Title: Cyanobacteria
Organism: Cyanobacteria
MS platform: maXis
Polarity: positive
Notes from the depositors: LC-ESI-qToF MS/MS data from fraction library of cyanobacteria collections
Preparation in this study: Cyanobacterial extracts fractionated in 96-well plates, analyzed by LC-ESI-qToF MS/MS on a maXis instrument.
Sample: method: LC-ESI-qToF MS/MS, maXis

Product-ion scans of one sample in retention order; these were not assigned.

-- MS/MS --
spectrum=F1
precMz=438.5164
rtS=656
MZ|rel_int
163.1526|47
172.2029|64
173.1028|45
184.9793|44
223.8894|51
227.0611|84
253.9990|65
290.7880|44
301.3182|45
304.0433|57
305.1203|56
323.2601|51
351.3716|48
371.3419|100
372.0061|44
373.0378|49
381.1718|52
407.3688|55
422.3062|49
434.5154|48
435.7404|60
438.5126|78

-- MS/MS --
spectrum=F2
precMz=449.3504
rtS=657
MZ|rel_int
135.0878|21
157.0227|21
166.0994|19
175.9516|19
188.1544|22
191.0268|20
225.1426|19
227.0041|89
242.9851|32
243.9959|31
259.0876|20
264.9906|34
358.8990|21
381.3925|54
383.3969|21
403.3768|31
411.3719|22
420.4613|21
431.0829|24
446.8992|22
447.4184|100
447.4823|40

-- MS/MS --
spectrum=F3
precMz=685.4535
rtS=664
MZ|rel_int
136.1040|34
175.9980|33
209.0758|33
227.0005|100
229.1694|35
301.7923|33
363.0051|93
380.0076|33
418.9612|34
431.0119|58
445.3708|36
465.3295|33
473.0518|37
484.9187|33
489.4618|37
525.0534|33
617.5551|33
681.7158|70
682.7298|60
683.4390|33
683.5826|57
683.7290|67

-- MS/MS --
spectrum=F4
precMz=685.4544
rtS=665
MZ|rel_int
140.9702|66
158.9638|59
226.9587|66
249.1543|66
252.8721|65
283.1569|57
285.1364|60
287.1261|78
287.9091|75
294.9492|56
345.2780|63
379.9087|62
386.2193|68
447.8994|76
453.2523|65
455.3097|56
457.2569|65
533.0006|54
549.8159|59
566.8829|60
571.0893|60
681.5607|100

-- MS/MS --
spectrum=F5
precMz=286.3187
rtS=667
MZ|rel_int
117.9935|100
184.9287|70
191.0255|84
218.9684|70
268.3337|72
269.0254|74
284.2169|92

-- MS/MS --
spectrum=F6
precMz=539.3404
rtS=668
MZ|rel_int
128.9935|21
184.9364|27
201.0016|28
307.1976|17
341.3061|17
389.9420|18
426.8121|17
439.7685|20
441.3960|20
442.3981|20
471.9146|23
497.4000|86
498.3867|62
499.3943|63
500.3896|29
502.6092|25
520.6647|25
536.7012|72
536.7356|100
537.5048|35
537.7023|23
537.7348|46

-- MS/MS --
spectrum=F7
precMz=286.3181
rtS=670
MZ|rel_int
109.9688|22
122.0579|15
137.9872|18
141.1687|14
141.9430|16
158.9647|20
162.9798|17
193.9704|15
219.8743|14
219.9097|16
219.9303|20
230.2406|18
243.1386|15
243.8838|16
263.8931|16
268.2908|28
268.3217|18
269.2648|14
279.2451|15
284.2922|100
284.3297|39

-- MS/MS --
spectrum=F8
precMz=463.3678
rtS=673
MZ|rel_int
90.9794|27
158.9668|95
181.9581|25
214.2511|31
226.9488|100
252.1332|22
255.9813|28
328.0364|23
377.2459|25
405.3047|21
423.1314|21
430.9337|31
460.3050|21
460.7960|28
461.3360|60
461.3860|22
461.4565|26
461.5035|30

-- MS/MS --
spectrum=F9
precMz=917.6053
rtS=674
MZ|rel_int
226.9522|48
362.9186|26
430.9144|24
438.5014|22
439.5020|25
494.5638|32
504.2582|28
521.2581|31
522.2563|21
551.2669|23
552.2698|29
565.2471|38
579.2555|83
580.2609|65
581.2598|26
591.2653|20
607.2518|72
608.2573|27
639.2836|100
640.2860|36
641.2896|21
885.5615|30

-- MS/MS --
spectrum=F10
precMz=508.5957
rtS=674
MZ|rel_int
97.0637|43
203.1133|72
215.0967|45
226.9465|98
227.9581|57
256.2950|86
270.3151|53
276.8700|57
284.2953|60
296.3226|47
316.8004|58
334.3351|51
359.0047|54
372.1755|46
373.9669|49
413.2489|46
447.9095|45
464.3669|59
492.5462|65
505.3299|51
506.3573|57
506.5544|100

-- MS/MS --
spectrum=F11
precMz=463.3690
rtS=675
MZ|rel_int
122.0606|33
158.9640|100
175.9461|37
180.1449|34
226.9518|97
242.2813|78
282.9135|36
409.2288|37
431.9132|36
432.2773|45
451.8441|37
460.3078|48
460.7971|34
461.3222|31

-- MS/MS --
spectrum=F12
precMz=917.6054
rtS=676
MZ|rel_int
158.9643|20
226.9517|68
362.9205|27
430.9182|20
438.5094|19
439.5120|21
503.2421|30
521.2534|19
551.2529|20
552.2649|42
565.2454|50
566.2483|26
579.2600|83
580.2662|53
581.2700|25
606.2516|33
607.2507|46
639.2828|100
640.2877|36
799.5629|19
885.5427|23
886.5699|19
